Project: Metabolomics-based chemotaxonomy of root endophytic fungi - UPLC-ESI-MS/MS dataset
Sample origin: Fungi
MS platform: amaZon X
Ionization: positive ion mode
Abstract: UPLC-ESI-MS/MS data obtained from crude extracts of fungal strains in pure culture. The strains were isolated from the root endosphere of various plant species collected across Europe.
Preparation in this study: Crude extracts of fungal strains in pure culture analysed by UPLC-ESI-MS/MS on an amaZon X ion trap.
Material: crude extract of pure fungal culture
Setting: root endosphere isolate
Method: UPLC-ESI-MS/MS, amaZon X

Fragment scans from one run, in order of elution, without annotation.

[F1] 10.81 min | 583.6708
270.972:6, 288.053:2, 332.982:9, 427.092:9, 428.001:3, 495.230:100, 496.225:34, 497.249:4, 503.251:4, 521.220:33, 522.299:9, 523.224:3, 565.239:4

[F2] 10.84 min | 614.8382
214.943:8, 326.980:7, 390.053:6, 406.866:8, 415.005:100, 415.955:7, 438.991:5, 443.006:7, 503.181:7, 532.928:6, 570.170:5, 577.272:5, 580.269:8, 595.222:5, 596.151:5, 596.716:6, 597.322:33, 598.183:12

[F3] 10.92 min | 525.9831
169.008:8, 206.997:6, 210.971:8, 293.092:7, 325.199:7, 327.042:25, 327.991:10, 331.113:7, 351.100:15, 368.965:15, 395.038:19, 413.052:10, 481.142:13, 489.165:31, 507.207:100, 508.225:50, 509.173:30, 510.145:11

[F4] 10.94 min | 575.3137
270.867:31, 363.122:50, 393.020:37, 418.897:22, 434.272:24, 438.960:24, 455.208:100, 456.084:29, 480.117:36, 493.066:31, 495.074:31, 497.835:22, 506.054:22, 531.075:62, 555.297:28, 557.227:47, 558.194:34, 559.059:31

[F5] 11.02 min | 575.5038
187.991:5, 194.835:5, 298.053:6, 346.941:6, 366.910:8, 390.883:10, 391.866:6, 393.183:5, 455.131:100, 456.101:14, 457.173:9, 458.990:6, 495.066:24, 505.084:7, 517.147:5, 533.088:5, 557.078:26, 558.184:10

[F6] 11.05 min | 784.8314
390.866:49, 402.009:53, 468.397:56, 484.803:67, 491.240:59, 504.139:53, 590.147:45, 643.334:74, 668.116:69, 702.283:86, 703.052:80, 704.215:48, 711.292:47, 723.390:50, 765.215:48, 765.997:69, 766.423:97, 767.192:100

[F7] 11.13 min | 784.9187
244.049:47, 262.008:64, 449.108:60, 451.229:37, 453.001:56, 555.055:85, 683.928:37, 698.178:38, 701.268:63, 702.207:82, 703.155:47, 724.431:39, 737.945:74, 753.265:50, 756.366:63, 765.348:100, 766.198:60, 767.595:52

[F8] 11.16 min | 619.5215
264.903:5, 372.978:5, 401.491:3, 430.959:4, 433.745:3, 455.169:5, 499.149:100, 500.180:41, 501.207:8, 502.059:4, 539.206:24, 540.315:6, 573.421:7, 575.196:11, 583.028:7, 600.220:15, 601.207:11, 603.297:4

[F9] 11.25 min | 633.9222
229.039:9, 355.031:12, 387.036:9, 404.987:29, 412.894:10, 430.959:22, 448.956:29, 450.195:8, 450.969:12, 451.403:8, 509.049:13, 517.151:14, 597.283:13, 598.268:12, 599.243:10, 615.203:100, 616.260:39, 617.216:24

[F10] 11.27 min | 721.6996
397.094:41, 525.111:100, 526.121:22, 527.124:14, 551.153:32, 552.262:9, 555.210:11, 562.241:9, 579.373:9, 621.096:11, 637.244:13, 638.053:10, 640.305:11, 641.304:15, 677.388:8, 702.227:22, 703.411:13, 705.190:10

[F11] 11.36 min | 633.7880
354.961:13, 372.920:19, 386.980:13, 404.973:30, 414.961:12, 430.900:20, 437.015:100, 437.964:24, 448.937:30, 459.074:12, 517.220:12, 597.264:19, 601.246:17, 603.267:15, 615.227:100, 615.927:16, 616.240:38, 617.180:44

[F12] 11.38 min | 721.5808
397.029:100, 398.119:16, 399.031:8, 484.897:9, 525.085:23, 532.178:8, 551.264:46, 552.299:12, 621.303:9, 639.110:20, 640.362:30, 641.453:14, 675.366:8, 675.991:11, 677.682:9, 703.294:34, 705.300:20, 709.866:11

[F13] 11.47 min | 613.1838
235.046:3, 306.799:3, 371.035:3, 394.918:6, 396.433:2, 396.859:6, 397.075:2, 398.935:3, 410.938:10, 530.147:3, 530.491:2, 531.061:100, 532.077:43, 533.079:4, 593.363:3, 594.155:3, 595.187:3, 597.207:5

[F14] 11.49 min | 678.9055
429.056:16, 463.016:15, 464.032:20, 481.044:22, 492.994:15, 544.950:14, 597.302:49, 598.142:100, 599.092:40, 617.269:18, 633.281:18, 643.468:33, 644.250:17, 647.177:16, 659.186:54, 660.302:35, 661.295:77, 662.200:35

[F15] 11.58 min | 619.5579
436.970:3, 485.019:10, 601.166:100, 602.156:41, 603.189:11

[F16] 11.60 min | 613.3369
366.942:14, 394.912:100, 410.958:12, 412.886:37, 415.015:10, 425.076:14, 441.059:10, 460.708:12, 469.111:12, 521.161:11, 531.125:11, 567.223:17, 568.078:22, 577.422:13, 593.292:11, 595.345:11, 597.148:74, 597.389:20

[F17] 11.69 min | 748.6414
271.805:4, 353.113:8, 388.024:5, 388.973:3, 462.014:11, 462.942:4, 508.062:3, 510.055:100, 511.040:34, 512.122:6, 577.162:4, 591.440:22, 592.422:5, 674.296:4, 700.363:10, 701.323:4, 729.534:4, 730.255:3

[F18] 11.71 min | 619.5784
260.776:9, 276.049:6, 317.098:10, 335.091:12, 424.899:5, 432.896:5, 434.908:5, 485.007:17, 486.055:6, 513.147:6, 558.311:10, 559.251:12, 585.180:6, 589.214:8, 601.183:100, 602.213:34, 603.115:14, 603.292:12

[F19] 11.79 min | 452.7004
172.113:7, 184.076:4, 310.201:11, 312.238:100, 313.254:28

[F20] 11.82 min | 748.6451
433.016:27, 457.209:16, 510.044:100, 511.100:20, 512.100:19, 532.132:21, 537.161:18, 558.963:18, 580.027:16, 631.318:19, 665.882:30, 668.122:18, 674.411:19, 704.147:15, 706.347:20, 709.287:36, 729.344:15, 731.294:24

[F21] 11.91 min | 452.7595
172.071:5, 173.061:3, 183.991:5, 184.178:4, 310.250:11, 312.203:100, 313.184:24, 314.252:3, 406.180:2

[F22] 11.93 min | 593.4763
209.007:18, 229.026:23, 347.135:6, 372.825:6, 390.038:6, 390.899:12, 442.053:5, 450.992:7, 462.102:5, 463.125:5, 469.089:6, 508.961:5, 511.014:5, 557.204:38, 558.200:6, 574.162:9, 575.237:100, 576.189:30

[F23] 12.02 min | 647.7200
344.969:4, 400.922:3, 427.006:17, 428.042:5, 441.035:5, 443.007:6, 444.947:7, 445.991:3, 487.110:4, 567.068:4, 591.294:3, 597.226:5, 598.330:3, 611.346:6, 615.159:4, 629.262:100, 630.246:38, 631.264:9

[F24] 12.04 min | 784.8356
344.959:23, 405.147:26, 441.026:24, 640.200:23, 645.371:22, 649.428:35, 669.362:25, 700.963:32, 701.175:20, 702.323:41, 703.179:100, 704.232:29, 722.029:26, 722.431:20, 738.443:29, 742.553:20, 765.305:40, 766.294:66

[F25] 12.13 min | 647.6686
296.748:6, 351.073:4, 385.042:5, 385.901:5, 400.918:5, 412.021:4, 426.959:7, 441.055:16, 442.120:7, 442.994:5, 487.077:8, 565.121:5, 592.244:4, 611.235:9, 613.305:6, 629.253:100, 630.247:26, 631.273:8

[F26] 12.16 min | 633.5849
303.053:16, 322.928:12, 401.016:13, 430.950:17, 448.928:14, 458.952:18, 509.934:16, 550.829:14, 551.173:17, 553.088:14, 573.165:16, 596.274:26, 597.267:31, 601.080:15, 614.291:100, 615.178:68, 615.404:27, 617.236:40

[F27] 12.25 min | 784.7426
238.928:45, 309.272:58, 391.897:48, 493.835:70, 581.086:67, 599.241:54, 611.262:100, 634.121:52, 636.460:57, 643.460:57, 658.741:74, 701.035:50, 702.741:61, 703.048:52, 703.854:60, 713.179:57, 736.918:59, 739.182:52

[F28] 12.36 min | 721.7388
220.959:7, 397.097:100, 398.122:17, 459.022:5, 465.085:7, 515.241:5, 519.965:9, 580.928:9, 595.491:6, 621.175:7, 637.525:7, 638.202:8, 640.314:9, 663.447:10, 688.125:6, 703.269:6, 703.488:8, 704.274:5

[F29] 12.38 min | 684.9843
282.145:3, 603.308:6, 618.472:3, 630.555:2, 642.834:2, 648.619:8, 649.630:3, 665.337:2, 666.635:100, 667.598:46, 668.688:10

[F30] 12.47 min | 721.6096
254.835:5, 397.079:100, 398.081:13, 399.089:8, 469.018:5, 469.365:7, 479.250:7, 510.991:5, 558.147:4, 579.534:7, 581.140:5, 637.983:9, 639.099:13, 640.045:6, 641.105:7, 677.216:5, 685.762:5, 719.484:23

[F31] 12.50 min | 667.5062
192.835:20, 207.000:18, 286.835:27, 379.990:16, 385.944:21, 436.991:21, 448.834:22, 452.991:18, 463.149:16, 466.918:89, 469.224:90, 470.129:100, 503.897:19, 523.116:37, 570.992:22, 584.931:18, 632.343:28, 649.459:37

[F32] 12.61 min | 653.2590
299.112:17, 311.022:16, 405.962:15, 451.982:15, 452.746:17, 469.991:27, 483.112:100, 483.225:16, 484.179:36, 538.066:36, 539.132:20, 570.560:16, 571.058:37, 571.942:20, 616.368:16, 634.360:21, 635.283:30, 636.499:33

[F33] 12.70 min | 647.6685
234.931:9, 272.988:9, 290.892:7, 329.016:10, 347.006:21, 347.976:8, 384.980:35, 423.090:8, 441.038:100, 442.071:30, 535.222:11, 536.088:7, 565.170:12, 591.297:53, 592.286:21, 629.341:29, 630.270:23, 631.247:9

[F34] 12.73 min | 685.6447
282.148:4, 384.253:2, 630.530:3, 648.572:14, 649.545:2, 666.614:100, 667.614:61, 668.572:17

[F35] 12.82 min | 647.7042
234.876:11, 272.968:6, 290.868:8, 328.988:21, 329.947:5, 346.971:16, 384.982:34, 385.963:7, 441.059:100, 442.007:24, 449.065:7, 591.238:53, 591.479:8, 592.373:15, 628.339:8, 629.240:23, 630.216:8, 631.299:9

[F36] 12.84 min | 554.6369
244.234:7, 270.184:66, 271.156:18, 272.190:7, 283.133:58, 284.156:9, 288.106:6, 298.169:36, 299.107:11, 311.103:100, 312.134:18, 313.304:5, 382.911:7, 488.147:8, 509.144:7, 518.004:6, 537.298:4, 538.331:8

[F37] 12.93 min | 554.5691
269.930:29, 270.245:100, 276.022:68, 283.082:22, 283.295:12, 298.121:31, 311.059:40, 312.169:12, 369.147:21, 371.074:22, 464.959:14, 507.804:28, 508.199:36, 508.867:32, 517.241:35, 524.173:18, 535.266:26, 538.291:21

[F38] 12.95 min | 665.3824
408.900:13, 467.045:12, 469.072:100, 470.019:17, 491.101:27, 523.433:22, 524.330:13, 547.099:13, 553.165:17, 583.046:14, 608.306:26, 609.212:11, 615.213:13, 634.147:11, 646.053:13, 647.376:17, 648.457:16, 663.419:19

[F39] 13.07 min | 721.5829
378.897:9, 380.928:9, 397.101:100, 398.112:41, 439.023:14, 481.176:8, 484.053:15, 537.178:10, 577.313:23, 592.178:9, 638.192:28, 639.262:16, 639.499:10, 640.054:13, 676.397:18, 685.058:9, 688.303:17, 703.385:16

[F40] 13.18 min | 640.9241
177.178:18, 255.095:17, 283.078:100, 284.094:18, 307.303:15, 311.116:19, 379.085:28, 390.665:19, 468.023:26, 491.034:21, 495.491:27, 541.157:17, 557.127:32, 559.109:15, 598.432:24, 618.584:20, 623.348:30, 639.258:27

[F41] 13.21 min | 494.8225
211.053:19, 227.832:7, 268.207:10, 270.186:100, 271.178:12, 282.991:16, 299.053:25, 348.146:14, 353.866:14, 377.722:52, 378.960:13, 410.176:8, 410.959:16, 431.146:11, 440.086:13, 449.116:87, 477.147:27, 478.117:16

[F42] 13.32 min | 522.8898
268.186:4, 270.155:97, 271.232:13, 296.134:12, 297.163:4, 298.183:100, 299.272:19, 503.195:3

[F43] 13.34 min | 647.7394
290.974:8, 328.932:16, 346.966:14, 385.093:29, 441.092:100, 442.036:17, 465.956:8, 487.188:7, 491.224:7, 503.368:7, 531.084:8, 535.213:8, 591.291:45, 592.315:15, 593.396:8, 617.271:10, 629.265:10, 631.359:7

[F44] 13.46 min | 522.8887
243.077:28, 248.054:7, 265.975:60, 266.863:10, 270.199:39, 278.950:15, 298.222:100, 299.074:25, 299.242:13, 312.772:7, 439.928:12, 486.111:27, 502.929:10, 503.182:27, 503.350:9, 504.461:10, 506.513:7, 507.160:18

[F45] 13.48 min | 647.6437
272.990:28, 292.990:24, 309.084:38, 329.012:27, 384.979:54, 391.050:34, 441.045:100, 447.022:41, 450.947:27, 464.984:38, 475.248:51, 535.154:46, 564.198:31, 565.289:74, 566.210:50, 591.478:57, 601.376:29, 629.225:57

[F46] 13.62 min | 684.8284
283.147:10, 312.710:9, 316.898:7, 419.991:6, 426.834:8, 487.334:6, 517.116:8, 585.272:6, 603.180:6, 626.335:6, 648.762:23, 649.435:9, 649.608:8, 650.414:11, 666.543:100, 666.766:13, 667.617:45, 668.625:7

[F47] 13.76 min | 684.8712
383.116:10, 418.959:9, 482.929:11, 523.209:10, 540.334:14, 543.400:10, 601.054:10, 627.522:10, 647.553:8, 648.116:19, 648.799:13, 666.633:100, 667.339:10, 667.611:71, 668.093:12, 668.622:21, 668.850:8, 683.338:17

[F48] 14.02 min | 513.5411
204.897:22, 228.989:27, 260.958:49, 263.895:27, 284.084:22, 300.990:100, 303.116:88, 327.015:71, 422.141:13, 425.960:57, 458.048:17, 466.959:23, 470.241:45, 493.802:70, 495.242:61, 496.219:3

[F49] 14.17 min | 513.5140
238.893:11, 255.989:18, 257.053:70, 304.205:13, 327.021:21, 400.958:19, 434.209:35, 435.022:65, 446.994:100, 450.240:39, 492.428:35, 495.049:93, 496.667:5

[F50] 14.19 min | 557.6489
250.928:45, 275.075:4, 318.991:40, 373.959:27, 401.021:19, 412.084:40, 430.240:29, 431.007:46, 473.897:33, 474.829:7, 475.397:100, 538.773:100, 539.272:12, 540.209:29, 541.428:60, 555.649:42

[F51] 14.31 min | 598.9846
317.053:16, 335.209:12, 344.958:10, 375.865:18, 397.053:20, 398.866:28, 405.022:14, 409.865:16, 414.959:21, 446.116:12, 492.803:12, 518.039:17, 518.928:28, 539.370:15, 555.240:24, 580.241:21, 583.109:83, 594.303:100

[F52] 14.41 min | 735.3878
222.928:15, 386.110:29, 491.147:15, 501.151:63, 502.162:86, 503.250:15, 518.742:15, 519.789:17, 520.227:51, 521.134:28, 653.145:25, 653.357:21, 653.905:28, 654.308:100, 655.287:37, 661.303:14, 665.959:16, 733.516:30

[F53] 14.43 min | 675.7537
350.053:25, 388.923:62, 400.991:51, 493.178:31, 506.991:22, 533.301:48, 541.194:39, 549.209:25, 555.289:49, 555.464:24, 556.281:71, 564.178:24, 582.241:42, 593.267:100, 645.400:51, 656.085:22, 657.112:24, 658.425:41

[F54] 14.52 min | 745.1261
607.229:12, 608.181:4, 608.337:2, 663.382:100, 663.974:3, 664.354:50, 665.398:11, 666.439:2

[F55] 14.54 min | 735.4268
359.303:48, 442.864:7, 503.051:5, 533.928:35, 609.205:4, 615.428:23, 616.084:10, 634.272:51, 643.398:17, 648.085:7, 652.932:22, 653.429:19, 653.925:3, 654.253:16, 655.276:74, 663.209:7, 673.397:35, 733.615:100

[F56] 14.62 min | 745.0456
442.991:5, 551.157:4, 607.210:13, 663.363:12, 663.506:7, 663.663:3, 664.369:100, 665.342:22, 675.396:12, 676.330:3

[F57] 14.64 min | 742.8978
607.362:13, 608.276:9, 609.090:2, 663.366:100, 664.324:44, 665.274:5, 665.574:2, 675.319:4

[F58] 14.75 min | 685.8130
220.928:39, 269.303:21, 282.084:36, 389.085:15, 442.084:16, 545.214:26, 546.365:37, 557.147:23, 567.303:48, 571.334:68, 589.209:12, 603.242:23, 625.397:28, 653.272:16, 666.574:100, 667.469:54, 667.726:25, 669.366:27

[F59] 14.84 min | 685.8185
276.928:35, 291.022:19, 375.928:19, 377.022:41, 396.084:24, 483.335:24, 515.493:33, 546.422:30, 584.241:56, 598.240:46, 601.590:27, 603.346:54, 628.460:52, 666.488:100, 666.873:33, 667.231:56, 667.590:29, 669.428:52

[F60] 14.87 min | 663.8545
303.085:3, 336.084:3, 479.053:6, 490.054:3, 494.834:5, 495.052:9, 495.203:6, 496.230:3, 539.146:4, 551.180:71, 552.188:32, 553.111:5, 553.377:3, 606.890:9, 607.263:100, 608.253:49, 608.728:3, 609.226:3

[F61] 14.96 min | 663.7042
366.959:10, 403.054:12, 449.147:18, 495.053:14, 497.070:25, 522.214:8, 529.204:6, 549.169:10, 551.196:100, 552.295:38, 553.076:7, 581.218:14, 592.093:10, 607.319:45, 608.250:21, 644.366:6, 646.648:10, 648.210:12

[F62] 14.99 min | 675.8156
218.959:17, 235.803:26, 281.147:52, 351.147:54, 418.889:25, 420.178:100, 451.053:29, 463.174:14, 508.991:34, 519.241:70, 531.272:27, 533.307:54, 533.653:39, 542.289:41, 555.241:27, 587.490:28, 595.615:32, 613.678:35

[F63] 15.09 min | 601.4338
258.022:12, 316.846:29, 317.095:100, 317.958:31, 328.022:8, 348.959:8, 349.149:20, 350.147:14, 362.991:9, 382.865:28, 455.896:13, 459.242:7, 471.272:16, 507.396:9, 536.995:13, 545.233:19, 584.179:25, 599.451:61

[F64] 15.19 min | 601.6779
221.991:9, 246.928:10, 248.053:20, 263.053:9, 285.898:15, 317.065:59, 348.986:100, 349.806:5, 349.990:21, 414.959:20, 459.164:7, 476.240:8, 528.365:8, 533.272:6, 545.053:22, 545.378:7, 546.307:16, 555.460:18

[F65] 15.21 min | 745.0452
220.866:17, 239.082:5, 342.990:8, 492.988:5, 577.992:28, 602.647:9, 607.245:26, 608.325:21, 639.114:5, 645.335:11, 651.803:13, 663.362:17, 664.354:100, 665.402:5, 687.615:10, 697.402:13, 743.219:22, 743.496:30

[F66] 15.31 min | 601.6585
244.959:14, 253.990:18, 300.960:10, 348.865:27, 349.056:42, 351.207:7, 372.051:9, 396.928:24, 467.211:5, 470.991:19, 485.240:20, 505.364:11, 516.211:14, 533.148:26, 534.209:24, 555.334:14, 583.183:100, 600.084:19

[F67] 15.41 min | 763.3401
412.147:12, 413.147:31, 447.931:9, 505.147:17, 529.120:20, 529.319:47, 530.092:28, 530.337:28, 531.167:18, 546.210:11, 547.955:25, 548.258:73, 663.272:13, 682.192:100, 682.496:70, 683.154:23, 684.380:35, 709.436:12

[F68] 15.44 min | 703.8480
349.969:51, 388.944:13, 389.960:11, 418.900:100, 476.929:12, 488.209:33, 557.428:11, 567.835:27, 569.231:76, 573.463:22, 577.205:36, 578.179:37, 579.084:12, 615.272:15, 623.335:19, 627.396:14, 629.490:27, 643.272:13

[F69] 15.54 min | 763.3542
462.053:27, 534.230:2, 548.335:24, 582.396:27, 665.303:8, 677.612:5, 681.199:4, 682.440:69, 683.182:100, 693.397:22, 701.206:9, 746.375:24, 761.491:95

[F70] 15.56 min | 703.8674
210.866:25, 349.995:100, 475.178:25, 476.959:39, 483.147:51, 489.022:63, 503.047:37, 504.085:24, 535.115:17, 561.337:48, 577.305:73, 578.365:25, 601.272:20, 616.210:22, 623.022:19, 644.366:39, 645.326:21, 659.588:21

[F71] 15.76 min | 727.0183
251.118:3, 262.312:8, 413.147:7, 414.040:5, 543.207:6, 545.401:5, 561.205:10, 563.179:7, 644.616:3, 645.272:4, 663.194:10, 671.147:3, 680.947:14, 681.377:100, 681.886:4, 682.330:58, 683.425:6, 684.350:4

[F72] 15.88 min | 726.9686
209.991:76, 249.177:10, 325.897:16, 362.241:24, 455.301:6, 555.023:23, 561.053:23, 575.334:22, 599.240:7, 625.364:8, 641.208:8, 642.209:16, 680.992:48, 681.251:97, 682.058:45, 682.360:100, 683.275:16, 683.563:7

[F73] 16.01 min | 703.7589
231.928:24, 249.960:32, 320.928:23, 349.986:100, 418.959:19, 420.055:21, 430.929:35, 559.335:18, 563.421:34, 568.396:22, 572.365:41, 605.334:19, 622.241:68, 625.210:31, 626.272:33, 631.428:19, 659.178:20, 686.365:23

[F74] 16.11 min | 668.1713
513.191:3, 530.251:4, 586.320:90, 587.318:100, 588.282:27, 589.343:5, 663.432:3
